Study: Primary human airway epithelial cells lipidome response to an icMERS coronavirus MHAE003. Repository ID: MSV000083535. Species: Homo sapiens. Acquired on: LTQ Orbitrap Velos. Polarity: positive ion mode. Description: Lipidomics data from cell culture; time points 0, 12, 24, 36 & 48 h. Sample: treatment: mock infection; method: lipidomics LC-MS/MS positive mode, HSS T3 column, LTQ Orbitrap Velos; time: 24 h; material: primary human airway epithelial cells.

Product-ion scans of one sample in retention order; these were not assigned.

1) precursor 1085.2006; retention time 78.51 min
104.107	2
125.000	4
169.170	3
184.073	100
1085.188	26

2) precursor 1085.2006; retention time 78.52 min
500.673	6
699.972	6
772.912	8
775.831	5
788.541	7
805.123	6
814.254	5
832.804	6
838.855	6
860.852	5
900.173	6
922.890	6
946.237	6
949.024	6
997.538	9
1000.018	10
1000.924	9
1023.227	7
1026.240	6
1027.495	16
1028.217	6
1041.132	6
1042.420	8
1043.678	9
1049.617	8
1050.445	5
1067.334	100
1068.396	61

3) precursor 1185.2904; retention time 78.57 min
392.277	6
526.893	7
595.121	6
596.873	10
603.625	8
607.093	9
610.306	6
663.071	8
850.040	15
851.578	7
867.002	10
879.571	6
889.323	11
1024.093	7
1088.812	6
1105.254	10
1110.265	15
1123.417	10
1126.284	28
1132.586	16
1136.444	8
1137.750	8
1140.228	8
1142.415	8
1150.542	23
1166.698	11
1167.743	72
1168.665	100

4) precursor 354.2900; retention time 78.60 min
103.093	100
118.134	30
175.121	82
294.259	4
296.363	2
337.328	45

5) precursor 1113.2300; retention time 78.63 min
576.786	6
584.929	9
606.214	19
651.028	9
677.020	10
701.815	9
758.236	7
759.992	8
776.024	6
843.119	7
847.918	8
860.973	19
899.321	7
927.453	7
976.820	6
982.370	7
1003.249	7
1025.248	14
1028.116	10
1029.236	8
1032.070	7
1053.282	28
1054.258	9
1068.477	12
1077.755	9
1081.380	8
1095.328	100
1096.402	60

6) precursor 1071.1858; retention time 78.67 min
184.073	10
195.028	7
268.259	6
345.713	6
366.020	6
408.429	6
542.443	6
588.052	6
742.791	7
770.692	7
780.469	7
913.262	6
1071.177	100

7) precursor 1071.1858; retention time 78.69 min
544.801	6
727.633	7
733.006	9
744.109	11
761.479	10
811.007	7
867.276	13
909.027	7
913.897	8
925.876	7
952.020	6
984.904	7
985.972	16
986.686	12
993.204	7
995.411	7
1011.203	19
1012.099	8
1013.305	16
1025.493	11
1028.119	10
1029.415	8
1035.798	12
1036.508	9
1052.391	16
1053.432	90
1054.421	100
1062.549	8

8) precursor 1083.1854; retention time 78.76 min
92.928	3
151.815	3
184.073	68
207.758	3
254.255	3
268.908	3
340.791	3
345.350	3
363.334	3
470.974	2
630.096	3
715.279	3
759.076	3
836.515	3
899.803	8
945.097	3
1065.153	3
1083.190	100

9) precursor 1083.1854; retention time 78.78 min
536.430	9
605.829	11
789.194	8
814.083	12
831.582	10
888.815	9
937.992	7
944.909	8
971.489	7
977.566	9
995.299	13
997.763	11
998.793	11
1006.234	10
1022.522	10
1023.165	21
1024.197	49
1025.233	23
1026.162	15
1039.296	11
1041.274	8
1047.686	26
1048.582	12
1050.497	9
1064.678	22
1065.457	100
1066.582	60
1067.580	8

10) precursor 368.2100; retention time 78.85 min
86.053	2
132.155	100
132.903	2
165.160	2
239.975	2
308.237	11
309.349	6
310.265	9
332.396	3
350.362	29
351.416	15

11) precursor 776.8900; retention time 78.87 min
774.880	38
776.888	100

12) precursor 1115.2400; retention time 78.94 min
391.080	4
550.844	5
599.624	5
721.682	12
730.606	4
740.867	7
762.920	7
781.853	12
787.725	6
847.822	6
929.505	8
958.473	7
977.389	12
978.042	9
982.567	4
1018.844	9
1027.248	11
1031.801	16
1035.661	12
1047.459	6
1054.479	6
1058.020	8
1072.685	7
1076.328	25
1077.367	5
1097.428	100
1098.234	20
1100.510	4

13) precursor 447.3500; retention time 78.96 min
99.094	11
141.143	55
149.112	8
235.291	5
288.032	11
289.220	100
307.292	28
343.210	3
359.412	2
362.106	3
363.243	2
373.295	2
387.356	10
388.219	4
389.371	8
401.383	3
403.481	4
405.370	3
406.458	3
411.397	5
412.435	3
429.512	25
430.466	9
431.239	57

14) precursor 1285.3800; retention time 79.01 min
680.839	43
681.988	27
695.024	38
696.818	34
708.850	24
723.969	18
795.138	23
1029.184	20
1117.217	22
1153.685	34
1155.973	28
1188.879	17
1197.592	28
1198.226	21
1200.303	40
1200.964	38
1203.133	20
1220.822	27
1224.832	18
1225.572	36
1226.989	31
1227.747	72
1229.628	43
1242.411	31
1250.165	24
1256.247	33
1267.642	100
1268.408	77

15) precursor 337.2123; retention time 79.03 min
95.132	13
123.148	14
140.174	13
164.097	15
179.011	55
180.187	12
183.224	16
193.212	35
197.159	31
219.277	13
240.236	13
251.163	23
252.226	44
253.141	33
295.281	41
296.337	15
301.365	59
302.172	33
303.735	19
309.354	20
318.007	22
320.370	100
328.899	12

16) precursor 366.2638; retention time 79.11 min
95.086	46
104.853	33
109.101	45
123.116	44
128.017	31
132.138	47
154.121	100
164.106	36
183.035	36
268.300	94
284.295	68
306.750	32
348.213	68
350.999	37

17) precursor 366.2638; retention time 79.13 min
163.122	3
164.926	5
207.258	6
208.253	7
212.243	8
227.264	3
232.270	3
233.273	5
264.173	12
265.245	6
266.296	8
278.346	7
279.336	8
281.222	6
282.347	10
292.336	3
304.198	5
306.374	23
307.323	9
309.355	24
323.353	10
324.368	19
325.109	14
330.404	5
338.305	23
348.381	100
349.304	54
350.335	4

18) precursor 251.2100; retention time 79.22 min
117.148	3
124.126	14
134.129	2
151.917	3
153.140	16
154.202	100
191.198	15
194.221	28
195.114	4
205.258	4
208.206	3
209.187	6
215.160	3
233.234	43

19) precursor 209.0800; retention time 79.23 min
112.099	3
135.143	4
139.162	2
149.053	71
150.119	3
162.149	2
165.203	5
167.098	58
168.131	6
173.177	2
191.172	100
192.238	16

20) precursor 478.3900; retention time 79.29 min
102.128	7
109.101	2
263.901	3
304.904	13
322.915	30
359.844	3
360.839	27
418.856	20
419.853	100
437.860	4

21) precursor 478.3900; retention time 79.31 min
151.135	8
291.331	7
296.978	7
323.350	6
337.385	15
360.995	12
377.428	5
391.421	11
393.300	15
394.288	12
404.462	13
406.664	8
415.403	6
418.434	33
419.345	29
420.351	38
421.480	10
434.386	14
435.453	13
436.440	9
442.417	23
443.436	15
449.831	5
460.542	100
461.532	70
462.346	8
469.161	7
470.114	13

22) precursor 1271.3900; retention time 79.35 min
570.707	11
607.904	11
694.793	16
708.898	8
709.976	9
711.013	6
711.868	7
777.125	7
885.424	10
886.050	8
923.423	7
933.059	8
1104.293	6
1109.548	12
1127.475	6
1173.493	9
1186.547	17
1195.688	11
1213.752	9
1214.380	6
1216.571	13
1225.388	6
1227.544	15
1236.417	13
1242.398	6
1252.024	11
1253.746	100
1264.590	7

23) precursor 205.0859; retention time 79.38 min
114.156	3
146.920	3
163.177	100
164.195	14
187.233	37

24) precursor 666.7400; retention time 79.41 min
352.394	27
353.398	35
354.401	5
356.389	3
357.392	4
647.727	25
648.731	8
666.741	100

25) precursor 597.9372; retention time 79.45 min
344.326	8
345.189	7
386.781	9
409.456	9
425.452	7
468.862	10
477.549	11
482.415	7
492.579	11
497.767	18
498.524	7
509.575	8
513.232	47
521.519	16
525.357	9
527.691	12
531.782	7
537.370	15
537.993	44
538.655	26
539.611	20
540.618	19
541.560	7
562.621	15
565.430	8
579.726	100
580.620	89
581.654	69

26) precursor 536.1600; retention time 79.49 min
149.045	30
167.055	12
221.084	8
223.064	7
239.095	5
281.051	42
297.081	2
299.062	77
302.909	7
304.904	4
320.919	15
322.914	7
341.018	5
344.976	10
358.843	9
359.029	12
392.852	5
415.036	41
417.857	45
433.850	5
434.860	9
451.863	13
476.759	6
476.870	100
494.881	3
503.107	7

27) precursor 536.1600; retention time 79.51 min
281.201	18
418.091	2
476.155	5
477.153	6
503.322	31
517.816	8
519.300	100

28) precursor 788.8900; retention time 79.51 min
184.073	22
185.077	1
788.894	100

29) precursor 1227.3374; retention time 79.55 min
554.637	13
555.699	5
641.134	5
666.836	46
690.903	15
801.114	4
833.903	7
917.882	5
935.619	7
946.574	5
958.350	5
981.553	7
1092.297	13
1099.593	7
1142.845	5
1153.164	16
1168.359	11
1170.900	5
1180.337	8
1183.394	12
1184.433	14
1185.320	9
1191.187	5
1191.914	10
1192.717	22
1208.894	8
1209.842	62
1210.768	100

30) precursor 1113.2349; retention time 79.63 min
673.124	32
675.985	18
683.534	21
756.221	18
777.020	34
799.194	19
860.053	16
893.060	23
952.723	15
977.410	16
981.679	15
1012.542	16
1031.460	34
1035.474	16
1050.086	49
1051.489	16
1052.200	24
1053.241	49
1053.892	29
1067.681	17
1075.210	21
1078.685	51
1081.560	25
1083.467	53
1094.751	15
1095.506	100
1096.522	68
1097.244	23
